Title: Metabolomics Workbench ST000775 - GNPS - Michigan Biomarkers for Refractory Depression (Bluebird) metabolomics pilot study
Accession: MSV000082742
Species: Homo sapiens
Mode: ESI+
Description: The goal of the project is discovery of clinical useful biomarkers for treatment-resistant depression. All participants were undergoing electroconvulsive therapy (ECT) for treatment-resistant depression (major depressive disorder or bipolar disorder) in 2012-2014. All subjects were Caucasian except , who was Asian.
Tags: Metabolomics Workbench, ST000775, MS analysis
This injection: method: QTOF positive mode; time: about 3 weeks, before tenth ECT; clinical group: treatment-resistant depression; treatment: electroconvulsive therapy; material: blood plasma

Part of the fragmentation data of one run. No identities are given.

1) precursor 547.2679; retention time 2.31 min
59.0623 / 0.16
86.0969 / 0.01
146.8697 / 0.01
146.9815 / 0.10
184.0710 / 0.01
195.0371 / 0.02
232.9821 / 0.05
324.9002 / 0.01
324.9103 / 0.01
341.2951 / 0.01
341.3104 / 0.01
341.3190 / 0.02
342.3067 / 0.13
342.3275 / 0.01
427.0133 / 0.21
433.3121 / 0.01
445.0280 / 0.02
481.3822 / 0.01
487.0268 / 0.05
487.2752 / 0.10
487.3133 / 0.04
488.2804 / 0.39
489.2216 / 0.06
511.3201 / 0.01
529.4117 / 0.06
545.5560 / 0.01
547.2638 / 1.00

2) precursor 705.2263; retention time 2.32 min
184.0678 / 0.02
217.0180 / 0.47
448.9949 / 0.24
455.1304 / 0.17
511.1916 / 1.00
511.3472 / 0.07
601.2822 / 0.05
649.1663 / 0.07
705.2220 / 0.91

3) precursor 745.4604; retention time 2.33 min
148.8911 / 0.02
184.0748 / 0.02
232.9807 / 0.07
253.0847 / 0.01
294.9841 / 0.03
427.0002 / 0.03
428.0076 / 0.07
429.0113 / 0.06
487.0140 / 0.02
489.0016 / 0.02
489.0312 / 0.04
489.2228 / 1.00
489.3036 / 0.06
489.3494 / 0.02
493.2693 / 0.01
507.2311 / 0.07
546.3177 / 0.01
551.2361 / 0.03
625.3373 / 0.03
625.3593 / 0.01
649.3857 / 0.04
649.4360 / 0.02
685.2513 / 0.29
685.3403 / 0.04
685.3994 / 0.01
745.4628 / 0.27

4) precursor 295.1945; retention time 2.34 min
56.9651 / 0.01
71.9531 / 0.01
116.9674 / 0.09
117.9724 / 0.01
134.9794 / 0.01
139.0464 / 0.01
158.0598 / 0.01
171.1061 / 0.01
185.1264 / 0.01
195.0369 / 0.14
195.0570 / 0.01
196.0371 / 0.06
225.1207 / 0.01
235.1856 / 0.01
237.0857 / 0.13
277.2118 / 0.01
295.1938 / 1.00

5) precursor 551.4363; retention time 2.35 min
59.0628 / 0.11
184.0720 / 0.11
185.0717 / 0.02
185.0909 / 0.03
195.0362 / 0.02
232.9829 / 0.03
275.1825 / 0.03
295.1950 / 0.91
295.2230 / 0.01
313.2048 / 0.19
317.1427 / 0.01
429.1774 / 0.03
431.0038 / 0.03
432.1296 / 0.03
462.4239 / 0.03
489.2154 / 0.03
489.2388 / 0.03
490.2258 / 0.04
491.1605 / 0.03
491.1899 / 0.02
491.2020 / 0.02
491.2239 / 0.14
491.3216 / 0.03
495.4424 / 0.03
509.2256 / 0.03
551.4355 / 1.00

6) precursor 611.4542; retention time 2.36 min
277.2199 / 0.11
278.2199 / 0.12
279.2339 / 0.20
280.2369 / 0.13
294.2286 / 0.06
295.1934 / 0.90
296.2260 / 0.07
298.2381 / 0.04
313.2033 / 0.18
313.2409 / 0.05
314.2455 / 0.09
318.2860 / 0.04
355.2121 / 0.12
403.3690 / 0.07
404.3624 / 0.17
420.3420 / 0.04
489.2259 / 0.04
490.2217 / 0.04
491.2267 / 0.13
524.3633 / 0.05
540.4412 / 0.06
551.4351 / 0.90
558.4586 / 0.39
569.4708 / 0.06
575.4602 / 0.14
576.4713 / 1.00
593.4214 / 0.04
594.4813 / 0.68

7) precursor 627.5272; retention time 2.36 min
59.0622 / 0.11
217.0183 / 0.05
293.2124 / 0.03
433.1615 / 0.03
433.3372 / 0.04
433.3833 / 0.08
525.2756 / 0.02
567.3184 / 0.01
591.3945 / 0.03
610.4811 / 0.05
617.4725 / 0.15
627.5262 / 1.00

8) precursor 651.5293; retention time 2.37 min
59.0628 / 0.12
86.0988 / 0.01
125.0027 / 0.01
184.0734 / 0.26
185.0757 / 0.04
195.0298 / 0.01
201.0483 / 0.01
217.0141 / 0.01
232.9825 / 0.01
335.0486 / 0.01
395.0775 / 0.01
421.3702 / 0.01
457.3281 / 0.07
489.2080 / 0.04
489.2277 / 0.04
547.2468 / 0.01
547.2682 / 0.01
549.2427 / 0.01
591.4151 / 0.04
593.4547 / 0.02
593.4898 / 0.01
607.3807 / 0.02
649.3246 / 0.01
649.3965 / 0.01
649.4883 / 0.02
651.5286 / 1.00

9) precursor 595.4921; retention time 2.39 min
185.1158 / 0.04
195.0364 / 0.03
277.2159 / 0.03
279.2310 / 0.10
297.2397 / 0.03
316.2001 / 0.05
319.1935 / 0.04
375.3615 / 0.05
391.3582 / 0.16
401.1953 / 0.52
405.3689 / 0.12
417.3446 / 0.04
421.3633 / 0.05
435.3501 / 0.14
447.3843 / 0.07
463.3780 / 0.04
477.3972 / 0.04
493.3802 / 0.03
523.4490 / 0.05
535.1874 / 0.20
535.3080 / 0.06
541.4536 / 0.06
542.4639 / 0.07
559.4708 / 0.61
560.4797 / 0.39
577.4803 / 1.00
578.4924 / 0.08
595.4880 / 0.73

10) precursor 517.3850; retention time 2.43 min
59.0612 / 0.01
195.0390 / 0.02
219.1344 / 0.02
223.0465 / 0.01
237.1470 / 0.12
239.1612 / 0.05
279.1202 / 0.01
295.2021 / 0.01
301.2067 / 0.01
301.2219 / 0.02
303.2178 / 0.01
303.2301 / 0.01
321.2377 / 0.03
323.2185 / 0.01
337.1909 / 0.01
349.0817 / 0.02
374.9981 / 0.04
405.1181 / 0.07
457.0043 / 0.01
458.2799 / 0.01
461.1829 / 0.12
517.3864 / 1.00

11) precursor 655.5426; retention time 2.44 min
59.0634 / 0.12
217.0161 / 0.01
375.1894 / 0.03
461.3304 / 0.01
461.3615 / 0.03
461.3865 / 0.03
465.2537 / 0.01
524.3680 / 0.04
535.3059 / 0.01
535.3283 / 0.02
535.3572 / 0.01
546.3278 / 0.01
546.3619 / 0.03
548.3494 / 0.01
579.4831 / 0.01
582.2407 / 0.01
595.3326 / 0.03
595.3571 / 0.02
624.8813 / 0.01
637.2778 / 0.01
637.3030 / 0.02
637.3986 / 0.01
637.4167 / 0.01
637.4460 / 0.01
638.3085 / 0.05
638.4937 / 0.02
638.5182 / 0.01
655.5496 / 1.00

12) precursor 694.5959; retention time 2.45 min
100.1121 / 0.14
184.0726 / 0.03
279.2350 / 0.03
354.2160 / 0.01
411.0484 / 0.02
524.3787 / 0.02
525.3597 / 0.01
526.3743 / 0.01
526.3907 / 0.01
546.3690 / 0.02
577.5031 / 0.01
579.5347 / 1.00
595.4841 / 0.02
633.4324 / 0.04
634.4423 / 0.45
634.4814 / 0.02
636.4348 / 0.03
636.4746 / 0.03
677.5042 / 0.04
694.5961 / 0.95
